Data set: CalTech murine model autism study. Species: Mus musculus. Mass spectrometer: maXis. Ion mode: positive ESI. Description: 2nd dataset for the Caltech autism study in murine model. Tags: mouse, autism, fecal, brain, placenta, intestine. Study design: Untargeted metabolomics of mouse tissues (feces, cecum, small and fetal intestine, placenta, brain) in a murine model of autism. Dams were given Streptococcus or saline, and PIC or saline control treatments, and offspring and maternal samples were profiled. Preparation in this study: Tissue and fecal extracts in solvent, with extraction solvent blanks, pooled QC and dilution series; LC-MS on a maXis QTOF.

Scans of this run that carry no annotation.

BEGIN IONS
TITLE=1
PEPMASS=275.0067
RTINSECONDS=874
191.9697 999
132.9570 659
173.9591 500
155.9750 450
214.9876 420
233.9767 385
207.0156 345
251.9987 255
142.9514 250
189.0012 240
209.9852 230
215.9815 205
234.9943 200
252.9927 200
END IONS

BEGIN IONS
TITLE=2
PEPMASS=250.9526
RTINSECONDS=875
227.9370 999
185.9282 449
245.9483 382
178.9175 249
205.0119 205
220.9952 191
169.9189 186
203.9319 182
167.9194 177
191.0321 172
209.0259 163
167.9525 158
97.0620 153
121.1014 143
END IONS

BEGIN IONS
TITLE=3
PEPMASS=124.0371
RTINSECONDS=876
124.0360 999
113.9618 94
78.0346 53
113.0093 50
115.9609 47
84.9566 35
80.0480 26
114.1084 21
114.0446 17
END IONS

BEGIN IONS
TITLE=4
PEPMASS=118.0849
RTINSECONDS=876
118.0875 999
115.9622 110
END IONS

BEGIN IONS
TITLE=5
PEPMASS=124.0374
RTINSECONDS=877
124.0388 999
84.9557 154
79.0552 130
119.0135 83
115.9336 80
END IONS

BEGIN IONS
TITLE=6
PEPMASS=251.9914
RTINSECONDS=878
227.9380 999
167.9160 443
209.9268 394
168.9310 310
191.0230 266
212.1148 231
203.9326 192
212.9888 162
245.9488 162
167.0368 157
77.0347 138
137.9631 138
171.9667 138
178.9216 138
END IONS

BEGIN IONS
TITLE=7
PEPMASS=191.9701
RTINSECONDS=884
191.9708 999
173.9610 656
132.9538 409
150.9673 277
149.9566 243
135.0432 217
169.9892 170
164.9897 159
150.9349 147
152.9484 147
172.9747 129
142.9529 125
98.9718 111
102.9619 111
END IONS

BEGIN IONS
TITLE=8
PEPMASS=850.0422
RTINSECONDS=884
807.9940 999
850.0413 742
808.9999 216
655.9815 145
80.9464 108
653.3168 108
676.9846 108
424.2007 105
413.7794 95
175.0779 91
583.9868 88
684.4132 84
544.6797 81
680.3387 78
END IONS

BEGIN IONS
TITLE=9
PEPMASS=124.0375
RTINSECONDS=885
124.0384 999
113.9616 66
80.0483 43
101.0036 38
END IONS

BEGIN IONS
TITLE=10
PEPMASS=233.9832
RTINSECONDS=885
191.9698 999
173.9595 592
132.9563 476
161.1366 162
209.9807 157
142.9505 148
207.0217 139
128.9853 130
157.0869 125
192.9788 125
193.9193 125
181.9917 120
211.8562 120
206.9828 106
END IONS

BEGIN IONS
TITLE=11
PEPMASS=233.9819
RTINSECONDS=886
191.9682 999
132.9575 550
142.9512 266
173.9579 266
209.9798 236
191.9382 153
160.9618 150
192.9514 138
148.9924 131
193.0227 120
98.9751 112
130.9579 112
189.0053 112
229.9760 112
END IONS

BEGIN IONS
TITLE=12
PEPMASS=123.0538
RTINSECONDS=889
123.0538 999
113.9627 41
92.0134 34
END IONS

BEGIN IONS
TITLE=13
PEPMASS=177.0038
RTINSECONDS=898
98.9744 999
132.9577 199
134.9986 156
146.9945 141
133.9242 139
116.9892 129
142.9534 118
157.9715 102
90.9480 93
175.1218 91
100.9819 87
159.9782 85
156.9599 77
131.9709 73
END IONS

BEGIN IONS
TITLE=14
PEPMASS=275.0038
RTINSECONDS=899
191.9725 999
142.9527 462
173.9618 343
132.9572 309
233.9827 290
98.9741 237
116.9892 203
214.9856 194
155.9686 128
192.9773 125
100.9401 122
221.9776 106
100.9920 103
178.0485 103
END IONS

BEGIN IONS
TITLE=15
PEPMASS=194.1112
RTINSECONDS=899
173.9845 999
155.9737 842
153.9775 587
132.9584 583
142.9529 532
111.9837 462
90.9475 430
150.9665 351
130.9658 287
100.9444 264
146.9698 240
98.9838 180
116.9824 180
134.1099 180
END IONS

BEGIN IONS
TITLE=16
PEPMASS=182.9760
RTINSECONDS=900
98.9744 999
141.9574 751
163.0190 618
97.9679 545
159.9676 423
134.9942 366
116.9830 259
158.9750 259
113.9602 206
140.0006 195
127.9743 191
100.9704 164
126.9596 126
139.9720 107
END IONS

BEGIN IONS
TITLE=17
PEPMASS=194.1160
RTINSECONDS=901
132.9559 999
155.9725 910
90.9457 687
173.9854 664
142.9521 352
100.9439 312
153.9777 285
171.9846 227
173.9582 183
167.0727 152
165.9829 147
175.0166 143
194.1162 143
157.0065 138
END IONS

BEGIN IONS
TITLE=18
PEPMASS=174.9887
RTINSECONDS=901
132.9550 999
155.9702 807
142.9532 639
150.9655 431
98.9730 310
90.9465 199
111.9835 167
131.9752 158
116.9726 125
131.9487 116
156.9728 108
149.9419 91
149.9576 76
172.9530 69
END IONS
